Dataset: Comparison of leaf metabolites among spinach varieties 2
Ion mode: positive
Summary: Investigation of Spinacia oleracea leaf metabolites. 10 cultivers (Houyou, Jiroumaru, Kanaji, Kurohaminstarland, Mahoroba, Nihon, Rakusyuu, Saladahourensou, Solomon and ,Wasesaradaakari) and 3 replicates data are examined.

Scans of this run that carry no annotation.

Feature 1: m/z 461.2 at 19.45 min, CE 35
145.2   103
169.2   77
177.2   999
230.8   162
248.1   187
251.2   151
261.2   85
295.7   135
298.8   479
312.3   172
333.4   106
339.0   899
342.6   123
344.4   55
363.7   428
372.3   80
375.4   93
384.7   87
401.9   152
407.3   177
417.0   412
424.6   139
434.1   109
439.0   227
443.1   360
447.1   216
447.7   190
452.8   113

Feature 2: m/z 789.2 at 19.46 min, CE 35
318.0   155
333.1   999
375.2   74
465.1   102
495.1   113
627.1   71
657.0   127

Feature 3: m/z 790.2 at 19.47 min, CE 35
317.2   77
318.2   131
333.1   999
334.2   114
375.2   139
465.2   204
466.2   30
477.0   33
495.0   122
627.0   165
657.0   140

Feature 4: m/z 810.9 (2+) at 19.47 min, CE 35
666.1   136
680.1   526
681.0   58
722.4   84
723.1   92
727.6   44
736.6   999
737.4   112
787.9   119
788.6   98
793.2   72
794.0   34
802.1   33
994.5   34
1065.5   80
1066.5   38
1164.5   197
1165.5   86
1221.6   67
1222.6   50

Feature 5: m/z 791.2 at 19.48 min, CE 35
318.1   147
319.2   473
333.0   999
334.0   692
335.4   314
396.2   66
403.0   262
455.4   193
465.2   53
486.3   126
496.3   157
497.0   191
573.3   119
590.5   42
644.3   246
658.7   292
659.3   567
704.5   99
716.6   301
722.0   127
724.4   719
746.3   91
750.7   410
761.1   67
763.5   229
773.5   73

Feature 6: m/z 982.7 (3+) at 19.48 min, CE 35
877.9   143
896.4   113
897.2   168
902.7   460
922.6   165
928.3   208
933.3   123
936.6   103
938.9   105
942.4   181
946.0   247
947.6   144
948.5   131
951.7   704
957.5   786
958.9   247
959.6   118
961.5   404
964.2   163
965.0   999
967.1   438
967.8   151
970.9   139
1272.7   110
1281.0   300
1289.7   505
1383.0   142
1391.8   178

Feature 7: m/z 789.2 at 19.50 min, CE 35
318.1   167
333.1   999
375.1   63
465.1   81
477.1   31
495.1   75
627.1   55
657.0   149

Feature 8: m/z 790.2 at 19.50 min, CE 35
318.2   255
319.1   110
332.2   35
333.2   773
334.1   999
355.2   72
375.3   164
376.5   144
435.1   70
465.0   147
466.2   288
477.1   35
478.4   102
488.5   65
495.7   514
511.4   71
537.2   41
541.6   54
657.5   184
658.1   213
659.9   109
671.4   64
767.2   53
772.7   84
780.4   33

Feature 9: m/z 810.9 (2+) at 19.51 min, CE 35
308.3   53
439.2   32
456.4   42
538.3   32
665.9   150
666.6   104
680.1   969
681.0   87
722.7   265
723.6   45
727.9   75
728.5   34
736.4   833
737.1   999
780.5   30
788.2   356
792.7   31
793.6   169
801.8   82
994.6   52
1065.5   163
1066.5   73
1164.5   282
1165.5   157
1166.6   44
1221.6   137
1222.6   91
1358.8   33

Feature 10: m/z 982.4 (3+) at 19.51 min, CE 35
890.9   127
897.0   216
902.0   130
903.0   367
922.0   144
927.5   184
928.2   157
936.8   135
944.6   125
945.9   174
948.0   228
951.7   746
955.8   131
957.5   594
959.1   134
961.3   422
964.3   221
965.0   999
966.7   371
967.6   517
970.2   313
1279.7   147
1280.8   187
1288.3   199
1289.6   502
1383.2   118
1391.0   187
1392.1   153

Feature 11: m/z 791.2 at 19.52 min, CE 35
257.2   446
318.2   73
319.1   72
333.0   808
334.2   999
335.0   294
345.2   278
372.3   85
376.2   822
464.9   152
465.9   232
495.4   123
497.0   354
626.4   231
628.7   222
629.3   299
641.2   86
659.0   222
696.6   123
698.1   496
713.7   392
718.1   760
727.7   496
752.5   128
755.3   222
760.2   278
765.5   149
774.5   166

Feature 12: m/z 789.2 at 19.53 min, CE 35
318.1   138
333.1   999
375.2   50
465.1   42
495.1   113
627.1   38
657.1   130
